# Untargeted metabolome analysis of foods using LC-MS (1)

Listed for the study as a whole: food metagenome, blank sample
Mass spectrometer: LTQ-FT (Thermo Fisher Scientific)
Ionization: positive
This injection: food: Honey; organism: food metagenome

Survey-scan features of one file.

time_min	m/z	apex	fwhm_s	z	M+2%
10.19	633.270	2.1e5	27	1	-
10.19	619.255	1.3e5	31	1	-
10.19	236.113	1.0e5	31	2	-
10.19	779.375	8.8e4	17	-	-
10.26	309.165	1.7e6	26	1	2
10.26	295.149	9.6e5	26	1	-
10.26	457.202	4.8e5	26	1	-
10.26	147.113	1.2e5	21	-	-
10.26	603.306	1.1e5	17	-	-
10.26	617.323	1.1e5	17	-	-
10.26	291.155	9.7e4	22	-	-
10.26	1298.457	9.7e4	22	2	-
10.26	642.234	8.0e4	29	-	-
10.35	1136.405	5.3e5	20	2	-
10.35	1217.431	2.3e5	22	2	-
10.35	1129.402	1.7e5	16	2	-
10.35	1210.426	8.1e4	20	2	-
10.40	318.129	8.7e5	19	1	-
10.40	974.353	7.9e5	20	2	-
10.40	1055.380	7.2e5	20	2	-
10.40	893.327	5.3e5	19	2	-
10.40	480.181	3.2e5	20	-	-
10.40	1048.372	2.1e5	16	2	-
10.40	967.849	1.3e5	20	2	-
10.40	326.127	1.1e5	14	-	-
10.40	886.319	8.2e4	16	-	-
10.48	812.301	2.1e5	14	2	-
10.48	1001.300	7.8e4	16	1	-
10.53	931.772	1.3e5	15	-	-
10.53	1020.787	1.1e5	10	-	-
10.53	356.085	9.5e4	15	-	-
10.58	939.256	1.3e5	22	2	-
10.72	746.697	9.2e4	15	-	-
10.79	678.705	1.8e5	19	-	-
10.79	594.744	1.6e5	15	-	-
10.79	510.782	1.2e5	19	-	-
10.79	764.666	1.2e5	19	-	-
10.79	426.821	9.6e4	19	-	-
10.79	680.705	9.4e4	15	-	-
10.79	662.734	8.9e4	19	-	-
10.79	830.657	8.5e4	15	-	-
10.85	290.847	4.6e5	19	-	-
10.85	542.731	3.5e5	15	-	-
10.85	694.678	3.3e5	19	-	-
10.85	610.718	2.9e5	19	-	-
10.85	626.691	2.7e5	15	-	-
10.85	526.757	2.6e5	19	-	-
10.85	778.640	2.5e5	15	-	-
10.85	206.886	2.4e5	19	-	-
10.85	762.666	2.1e5	15	-	-
10.85	442.795	2.1e5	19	-	-
10.85	696.679	2.0e5	15	-	-
10.85	862.601	1.9e5	15	-	-
10.85	274.873	1.8e5	23	-	-
10.85	358.834	1.7e5	19	-	-
10.85	864.603	1.7e5	15	-	-
10.85	948.561	1.5e5	15	-	-
10.85	846.629	1.5e5	15	-	-
10.85	848.624	1.2e5	23	-	-
10.85	930.587	1.2e5	15	-	-
10.85	932.586	1.2e5	19	-	-
10.85	528.755	1.1e5	19	-	-
10.85	292.845	1.1e5	19	-	-
10.90	374.808	2.9e5	15	-	-
10.90	458.769	2.7e5	15	-	-
10.90	710.653	2.6e5	15	-	-
10.90	544.730	2.1e5	15	-	-
10.90	794.615	1.9e5	15	-	-
10.90	712.649	1.9e5	15	-	-
10.90	628.690	1.8e5	15	-	-
10.90	460.767	1.2e5	15	-	-
10.90	376.807	1.1e5	15	-	-
10.90	1032.526	9.9e4	15	-	-
10.97	1113.245	2.4e5	17	-	-
10.97	1437.347	9.1e4	16	-	-
11.05	1029.290	2.0e6	19	1	21
11.05	1191.342	1.6e6	19	1	26
11.05	1353.396	1.0e6	17	1	32
11.05	266.160	2.6e5	19	-	-
11.05	1013.317	2.1e5	19	-	-
11.05	1337.418	1.4e5	17	1	-
11.13	867.237	1.9e6	15	1	18
11.13	1175.365	1.6e5	17	-	-
11.13	851.264	1.6e5	15	-	-
11.13	1008.362	1.1e5	15	-	-
11.13	435.171	1.0e5	13	-	-
11.19	991.334	2.0e6	29	1	14
11.19	705.184	1.6e6	16	1	15
11.19	1153.388	9.7e5	24	1	20
11.19	973.323	8.9e5	29	1	-
11.19	252.108	3.4e5	19	-	-
11.19	1135.376	3.3e5	30	1	-
11.19	381.079	2.9e5	13	-	-
11.19	1315.441	2.8e5	24	1	-
11.19	721.178	2.6e5	16	-	-
11.19	1080.384	2.2e5	13	1	-
11.19	689.210	1.4e5	9	-	-
11.19	846.308	1.4e5	16	-	-
11.19	919.332	9.6e4	15	-	-
11.22	756.277	3.7e5	15	1	-
